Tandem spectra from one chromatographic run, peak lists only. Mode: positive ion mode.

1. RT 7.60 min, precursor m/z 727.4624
mzs = { 319.222, 320.224, 368.189, 395.076, 398.736, 401.255, 433.077, 435.044, 673.123, 723.503, 724.510, 724.945, 725.522, 727.459 };
intensities = { 4, 4, 5, 3, 5, 3, 4, 4, 6, 5, 5, 5, 3, 100 };

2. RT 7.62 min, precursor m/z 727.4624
mzs = { 313.268, 323.144, 382.212, 407.223, 415.211, 500.101, 575.330, 723.503, 724.523, 727.457 };
intensities = { 2, 2, 3, 2, 2, 2, 2, 3, 2, 100 };

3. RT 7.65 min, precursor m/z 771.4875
mzs = { 312.869, 438.933, 620.733, 622.067, 652.783, 767.526, 768.513, 769.518, 771.483 };
intensities = { 5, 5, 5, 5, 4, 13, 4, 5, 100 };

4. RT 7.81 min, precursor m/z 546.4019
mzs = { 115.966, 121.064, 123.119, 147.082, 165.092, 221.140, 229.055, 247.206, 403.237, 404.239, 465.234, 529.372, 530.375, 546.400 };
intensities = { 12, 13, 10, 10, 29, 15, 10, 17, 21, 11, 13, 100, 37, 71 };

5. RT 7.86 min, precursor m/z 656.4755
mzs = { 196.133, 224.201, 250.147, 252.195, 253.198, 365.279, 366.281, 375.246, 400.445, 478.365, 479.363, 480.368, 591.189, 653.425 };
intensities = { 10, 20, 7, 100, 37, 59, 19, 8, 7, 17, 8, 12, 8, 7 };

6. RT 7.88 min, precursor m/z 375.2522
mzs = { 119.084, 147.079, 156.089, 183.053, 185.087, 289.153, 290.146, 298.166, 307.157, 308.149, 315.191, 375.250 };
intensities = { 2, 3, 3, 3, 2, 4, 2, 3, 3, 2, 6, 100 };

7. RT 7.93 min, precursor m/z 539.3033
mzs = { 249.154, 301.043, 331.232, 421.238, 422.239, 434.241, 434.490, 435.251, 437.262, 479.255, 480.507, 507.272, 508.276, 539.298 };
intensities = { 6, 7, 8, 13, 8, 8, 6, 20, 7, 8, 10, 14, 15, 100 };

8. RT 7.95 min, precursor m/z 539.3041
mzs = { 407.219, 420.233, 421.242, 422.243, 434.244, 435.250, 436.255, 437.263, 451.249, 463.282, 494.264, 507.276, 508.277, 539.299 };
intensities = { 14, 10, 14, 10, 18, 30, 16, 16, 11, 12, 14, 24, 24, 100 };

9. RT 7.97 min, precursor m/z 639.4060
mzs = { 147.115, 151.115, 239.090, 298.952, 323.218, 331.223, 332.231, 341.137, 417.932, 485.294, 593.326, 621.273, 621.789, 639.400 };
intensities = { 5, 8, 7, 7, 8, 19, 7, 7, 7, 6, 6, 8, 8, 100 };

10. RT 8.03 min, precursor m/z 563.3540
mzs = { 181.047, 293.172, 294.175, 295.178, 393.209, 407.225, 421.240, 422.244, 435.248, 479.243, 480.250, 494.264, 538.257, 561.847 };
intensities = { 5, 100, 22, 4, 4, 6, 20, 6, 4, 22, 5, 32, 7, 4 };

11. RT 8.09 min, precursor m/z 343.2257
mzs = { 173.115, 239.145, 245.112, 301.161, 304.233, 341.212, 341.266, 343.222 };
intensities = { 8, 8, 10, 6, 9, 10, 100, 58 };

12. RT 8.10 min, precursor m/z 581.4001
mzs = { 109.106, 234.145, 277.209, 421.239, 436.258, 493.246, 494.260, 505.278, 519.258, 536.220, 553.276, 563.402, 567.515, 581.393 };
intensities = { 61, 64, 47, 100, 40, 47, 68, 59, 41, 58, 77, 44, 60, 46 };

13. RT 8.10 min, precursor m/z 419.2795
mzs = { 128.067, 135.081, 149.095, 179.108, 201.130, 207.080, 225.095, 252.996, 281.150, 337.217, 338.218, 339.220, 417.323, 419.279 };
intensities = { 8, 11, 12, 8, 9, 9, 6, 8, 10, 100, 25, 13, 8, 55 };

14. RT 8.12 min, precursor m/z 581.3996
mzs = { 109.105, 165.090, 239.130, 393.193, 421.231, 465.228, 476.257, 493.254, 494.269, 495.268, 553.278, 554.301, 579.343, 581.401 };
intensities = { 44, 41, 39, 39, 40, 37, 49, 39, 67, 50, 100, 60, 45, 60 };

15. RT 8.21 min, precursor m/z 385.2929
mzs = { 98.976, 181.050, 199.061, 227.125, 255.127, 363.067, 370.212, 385.292 };
intensities = { 6, 7, 4, 5, 6, 6, 7, 100 };

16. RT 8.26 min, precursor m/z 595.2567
mzs = { 448.187, 477.231, 477.262, 478.236, 479.234, 522.233, 523.226, 523.261, 533.253, 551.266, 552.269, 553.275, 554.256, 595.252 };
intensities = { 8, 16, 10, 9, 9, 12, 13, 8, 7, 100, 48, 10, 7, 77 };

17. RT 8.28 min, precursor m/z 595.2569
mzs = { 461.191, 462.227, 477.262, 478.265, 515.242, 522.220, 523.227, 533.257, 534.253, 536.231, 551.264, 552.267, 553.268, 595.256 };
intensities = { 11, 10, 20, 8, 8, 13, 8, 18, 10, 11, 100, 31, 25, 50 };

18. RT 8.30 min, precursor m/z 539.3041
mzs = { 407.225, 421.239, 422.241, 433.234, 434.247, 435.252, 436.259, 448.257, 451.248, 463.282, 494.264, 507.275, 508.277, 539.302 };
intensities = { 3, 15, 6, 3, 11, 19, 11, 3, 6, 6, 3, 24, 13, 100 };

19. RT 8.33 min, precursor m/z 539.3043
mzs = { 421.237, 422.239, 434.247, 435.253, 436.256, 448.260, 451.250, 463.288, 479.240, 494.266, 507.276, 508.277, 509.281, 539.301 };
intensities = { 12, 3, 10, 23, 7, 3, 4, 5, 3, 5, 25, 12, 3, 100 };

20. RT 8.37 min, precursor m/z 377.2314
mzs = { 125.061, 133.083, 137.046, 166.073, 291.154, 309.178, 315.173, 374.246, 375.247, 377.229 };
intensities = { 6, 4, 5, 8, 3, 7, 9, 3, 7, 100 };

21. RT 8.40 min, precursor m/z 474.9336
mzs = { 132.975, 133.968, 134.971, 149.027, 183.998, 185.996, 201.995, 203.991, 219.973, 255.951, 257.949, 259.945, 288.987, 474.930 };
intensities = { 44, 12, 34, 10, 63, 35, 19, 11, 17, 100, 50, 22, 13, 43 };

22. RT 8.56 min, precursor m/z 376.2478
mzs = { 136.110, 152.050, 177.125, 259.201, 264.118, 291.157, 316.224, 318.764, 319.243, 327.180, 337.170, 368.212, 374.248, 376.245 };
intensities = { 3, 2, 2, 2, 3, 3, 2, 2, 2, 3, 3, 2, 10, 100 };

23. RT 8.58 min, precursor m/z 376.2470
mzs = { 99.025, 119.086, 142.081, 166.068, 200.141, 227.073, 262.124, 279.202, 283.163, 309.190, 339.145, 341.869, 374.247, 376.246 };
intensities = { 6, 7, 5, 6, 5, 6, 5, 5, 6, 6, 5, 7, 22, 100 };

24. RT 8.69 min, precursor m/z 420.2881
mzs = { 321.201, 325.166, 381.198, 420.286 };
intensities = { 8, 8, 6, 100 };

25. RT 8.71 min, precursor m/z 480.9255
mzs = { 132.974, 134.970, 183.998, 185.000, 185.996, 203.991, 205.989, 257.947, 258.950, 259.945, 260.944, 261.943, 478.926, 480.921 };
intensities = { 34, 32, 37, 14, 36, 16, 19, 67, 17, 100, 15, 27, 65, 26 };

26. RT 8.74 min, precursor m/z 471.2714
mzs = { 122.977, 132.974, 150.037, 183.998, 185.996, 201.994, 202.124, 255.951, 257.948, 286.991, 351.227, 374.247, 411.248, 436.956 };
intensities = { 13, 67, 12, 47, 23, 29, 10, 100, 30, 20, 12, 19, 27, 13 };

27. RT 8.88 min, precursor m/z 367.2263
mzs = { 133.085, 134.099, 139.112, 148.111, 149.095, 166.123, 167.105, 176.107, 194.116, 212.128, 320.154, 324.259, 365.144, 367.226 };
intensities = { 14, 12, 13, 17, 15, 16, 18, 33, 100, 41, 13, 21, 13, 39 };

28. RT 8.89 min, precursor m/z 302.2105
mzs = { 109.099, 119.085, 121.100, 133.098, 145.101, 147.116, 149.133, 159.115, 161.131, 175.149, 189.164, 221.155, 285.220, 302.208 };
intensities = { 10, 9, 9, 7, 11, 9, 8, 8, 10, 8, 7, 9, 9, 100 };

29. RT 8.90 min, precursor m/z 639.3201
mzs = { 194.119, 341.177, 342.180, 465.227, 466.233, 540.249, 566.294, 567.292, 579.294, 594.302, 595.328, 596.334, 637.256, 639.318 };
intensities = { 9, 50, 10, 19, 13, 9, 24, 26, 14, 9, 15, 14, 13, 100 };

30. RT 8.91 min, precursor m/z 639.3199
mzs = { 341.178, 465.225, 466.230, 522.297, 523.305, 565.280, 566.288, 567.293, 568.293, 595.326, 596.327, 597.338, 607.285, 639.316 };
intensities = { 56, 33, 8, 8, 10, 10, 38, 23, 9, 33, 17, 7, 8, 100 };

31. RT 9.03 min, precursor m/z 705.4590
mzs = { 136.072, 214.180, 285.173, 304.213, 311.130, 377.193, 456.282, 457.279, 476.483, 476.902, 630.281, 702.208, 703.565, 705.455 };
intensities = { 4, 4, 5, 4, 5, 4, 7, 4, 4, 4, 4, 4, 4, 100 };

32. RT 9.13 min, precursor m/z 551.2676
mzs = { 435.210, 450.236, 460.225, 461.234, 463.207, 464.249, 495.276, 522.287, 523.268, 524.275, 533.254, 534.258, 535.256, 551.266 };
intensities = { 7, 12, 7, 9, 8, 7, 6, 6, 10, 9, 24, 11, 6, 100 };

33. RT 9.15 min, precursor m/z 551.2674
mzs = { 421.226, 449.232, 460.228, 463.211, 493.248, 494.234, 494.264, 495.278, 508.239, 523.267, 524.281, 533.253, 534.266, 551.265 };
intensities = { 6, 6, 14, 6, 6, 6, 8, 11, 6, 8, 7, 19, 11, 100 };

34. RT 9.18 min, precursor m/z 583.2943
mzs = { 181.121, 347.262, 423.220, 477.221, 496.247, 509.259, 510.262, 547.395, 549.258, 555.257, 555.289, 565.400, 581.275, 583.291 };
intensities = { 8, 6, 7, 10, 9, 8, 8, 8, 9, 14, 7, 8, 35, 100 };

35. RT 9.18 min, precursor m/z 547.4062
mzs = { 293.179, 294.185, 311.189, 312.191, 329.201, 435.214, 460.223, 461.233, 463.212, 523.275, 533.252, 545.356, 545.397, 547.400 };
intensities = { 21, 14, 100, 14, 28, 21, 19, 22, 26, 21, 49, 22, 15, 18 };

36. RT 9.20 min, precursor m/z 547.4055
mzs = { 293.176, 311.189, 312.192, 329.201, 435.219, 450.238, 460.223, 461.235, 463.212, 495.278, 522.230, 523.270, 533.254, 547.402 };
intensities = { 32, 100, 19, 40, 13, 13, 25, 20, 22, 14, 13, 32, 43, 14 };

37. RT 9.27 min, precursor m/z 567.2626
mzs = { 311.148, 450.241, 476.221, 477.261, 479.209, 519.224, 520.245, 523.270, 524.275, 539.267, 549.245, 550.249, 564.252, 567.257 };
intensities = { 12, 12, 19, 11, 13, 10, 10, 26, 13, 12, 25, 15, 13, 100 };

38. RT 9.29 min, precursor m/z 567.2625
mzs = { 328.167, 423.244, 435.216, 450.239, 494.260, 509.219, 523.268, 524.273, 539.262, 540.265, 549.246, 550.252, 564.266, 567.258 };
intensities = { 4, 4, 5, 8, 4, 5, 14, 9, 7, 6, 9, 4, 5, 100 };

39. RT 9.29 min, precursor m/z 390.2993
mzs = { 141.055, 149.020, 174.999, 189.004, 217.128, 311.147, 312.144, 313.141, 322.157, 356.202, 380.199, 388.298, 390.298 };
intensities = { 4, 4, 8, 8, 7, 7, 4, 5, 5, 8, 6, 4, 100 };

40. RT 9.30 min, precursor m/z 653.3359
mzs = { 255.229, 274.209, 293.179, 311.190, 465.223, 465.266, 547.407, 566.289, 567.299, 581.311, 609.337, 610.344, 611.326, 653.333 };
intensities = { 17, 10, 20, 22, 9, 8, 14, 29, 13, 14, 26, 14, 9, 100 };

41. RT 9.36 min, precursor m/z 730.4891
mzs = { 163.103, 184.074, 227.187, 282.200, 283.169, 284.173, 295.120, 327.163, 339.232, 340.236, 392.262, 393.267, 727.351, 730.485 };
intensities = { 8, 13, 9, 9, 100, 19, 8, 8, 24, 11, 61, 27, 7, 43 };

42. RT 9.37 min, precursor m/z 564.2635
mzs = { 435.209, 450.247, 465.232, 476.219, 479.249, 493.264, 494.279, 523.267, 524.273, 538.256, 539.261, 549.252, 550.249, 564.262 };
intensities = { 31, 27, 30, 37, 37, 34, 25, 100, 31, 44, 75, 50, 37, 72 };

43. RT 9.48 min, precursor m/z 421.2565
mzs = { 117.061, 153.051, 171.140, 223.140, 226.124, 418.324, 419.269, 419.314, 421.258 };
intensities = { 7, 10, 7, 8, 7, 5, 7, 9, 100 };

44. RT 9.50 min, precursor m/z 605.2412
mzs = { 444.222, 474.239, 498.202, 499.205, 500.221, 501.224, 529.223, 530.228, 531.237, 547.234, 559.232, 603.215, 603.404, 605.239 };
intensities = { 15, 20, 18, 17, 28, 30, 24, 17, 30, 25, 17, 23, 19, 100 };

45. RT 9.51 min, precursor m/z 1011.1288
mzs = { 173.099, 354.184, 523.079, 592.387, 603.384, 604.382, 659.427, 681.411, 681.910, 682.417, 682.908, 683.420, 686.221, 1007.611 };
intensities = { 4, 4, 4, 4, 4, 4, 4, 100, 29, 54, 8, 12, 3, 4 };

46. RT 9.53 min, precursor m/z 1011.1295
mzs = { 109.101, 353.152, 582.399, 642.414, 681.205, 681.413, 681.916, 682.417, 682.911, 683.416, 684.413 };
intensities = { 5, 3, 3, 4, 3, 100, 40, 64, 7, 6, 4 };

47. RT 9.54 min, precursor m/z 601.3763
mzs = { 109.098, 127.118, 133.103, 171.120, 199.144, 323.182, 486.205, 499.214, 500.220, 501.220, 518.221, 529.223, 582.452, 599.407 };
intensities = { 43, 41, 46, 35, 34, 38, 35, 88, 78, 37, 39, 100, 52, 53 };

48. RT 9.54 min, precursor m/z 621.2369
mzs = { 451.213, 465.228, 466.236, 477.266, 492.216, 493.258, 494.267, 503.245, 521.252, 523.233, 537.249, 538.258, 565.243, 621.233 };
intensities = { 52, 33, 63, 20, 31, 51, 22, 61, 45, 34, 35, 100, 80, 27 };

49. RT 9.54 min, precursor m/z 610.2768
mzs = { 475.217, 476.221, 492.258, 503.243, 504.244, 521.266, 531.227, 547.233, 550.254, 593.232, 607.254, 608.259, 608.368, 610.275 };
intensities = { 15, 30, 15, 26, 18, 19, 24, 26, 25, 16, 100, 81, 16, 22 };

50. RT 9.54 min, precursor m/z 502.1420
mzs = { 91.056, 94.076, 130.069, 140.054, 144.080, 165.094, 237.144, 275.204, 329.210, 342.225, 348.690, 374.252, 375.255, 500.421 };
intensities = { 8, 8, 8, 16, 7, 7, 9, 8, 9, 11, 11, 100, 41, 7 };

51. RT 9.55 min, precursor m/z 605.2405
mzs = { 475.213, 486.201, 500.219, 501.224, 502.233, 527.207, 528.213, 529.221, 530.227, 546.222, 547.235, 548.240, 603.222, 605.240 };
intensities = { 12, 9, 31, 31, 15, 15, 8, 26, 11, 8, 19, 15, 31, 100 };

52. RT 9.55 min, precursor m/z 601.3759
mzs = { 163.107, 429.285, 444.231, 473.188, 473.218, 498.206, 499.215, 500.221, 501.228, 527.207, 528.204, 529.226, 545.211, 599.408 };
intensities = { 25, 28, 27, 29, 32, 58, 59, 71, 100, 66, 39, 64, 26, 42 };

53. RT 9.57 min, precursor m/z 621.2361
mzs = { 451.213, 465.227, 466.237, 492.218, 493.259, 494.265, 503.244, 521.255, 523.234, 537.247, 538.258, 565.244, 566.250, 621.234 };
intensities = { 43, 43, 39, 19, 46, 23, 25, 32, 30, 29, 100, 67, 21, 23 };

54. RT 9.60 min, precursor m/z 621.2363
mzs = { 451.213, 465.228, 466.236, 492.218, 493.260, 494.266, 503.246, 521.255, 523.235, 537.250, 538.257, 547.232, 565.244, 621.232 };
intensities = { 42, 37, 33, 25, 26, 19, 34, 41, 19, 26, 100, 18, 70, 19 };

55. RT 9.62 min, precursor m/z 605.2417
mzs = { 490.233, 498.203, 499.212, 500.219, 501.225, 502.231, 527.203, 528.210, 529.222, 530.226, 531.237, 545.216, 603.223, 605.238 };
intensities = { 12, 18, 38, 65, 51, 19, 12, 14, 29, 22, 15, 11, 39, 100 };

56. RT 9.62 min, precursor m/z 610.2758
mzs = { 476.219, 477.224, 503.241, 521.250, 531.237, 550.253, 551.257, 559.234, 560.240, 591.257, 592.264, 607.248, 608.253, 610.272 };
intensities = { 17, 21, 21, 18, 32, 26, 28, 35, 16, 30, 17, 46, 21, 100 };

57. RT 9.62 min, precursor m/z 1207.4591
mzs = { 527.209, 530.219, 545.206, 603.150, 603.221, 604.224, 605.238, 606.240, 607.247, 609.272, 1207.460 };
intensities = { 3, 4, 4, 3, 47, 16, 100, 45, 12, 4, 4 };

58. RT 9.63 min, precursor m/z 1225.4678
mzs = { 603.221, 604.225, 605.237, 606.242, 607.241, 609.263, 619.218, 620.219, 621.233, 622.240, 623.238, 625.266, 626.260, 1225.461 };
intensities = { 47, 26, 98, 40, 21, 10, 38, 23, 100, 34, 17, 15, 7, 11 };

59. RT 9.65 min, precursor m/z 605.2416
mzs = { 485.231, 486.215, 499.210, 500.219, 501.225, 515.246, 527.205, 529.222, 531.239, 550.256, 559.234, 591.256, 603.222, 605.237 };
intensities = { 20, 14, 30, 45, 31, 17, 17, 27, 40, 22, 38, 19, 51, 100 };

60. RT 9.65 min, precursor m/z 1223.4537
mzs = { 532.216, 561.342, 603.223, 604.223, 605.241, 606.240, 609.266, 619.214, 620.222, 621.233, 622.236, 623.245, 681.422, 1223.444 };
intensities = { 11, 11, 72, 31, 90, 35, 19, 34, 23, 100, 48, 11, 10, 14 };

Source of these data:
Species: Cyanobacteria
Instrument: maXis
Preparation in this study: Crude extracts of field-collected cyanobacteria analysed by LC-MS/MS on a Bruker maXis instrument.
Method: maXis LC-MS/MS
Material: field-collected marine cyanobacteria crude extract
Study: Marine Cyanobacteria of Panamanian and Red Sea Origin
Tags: cyanobacteria
Repository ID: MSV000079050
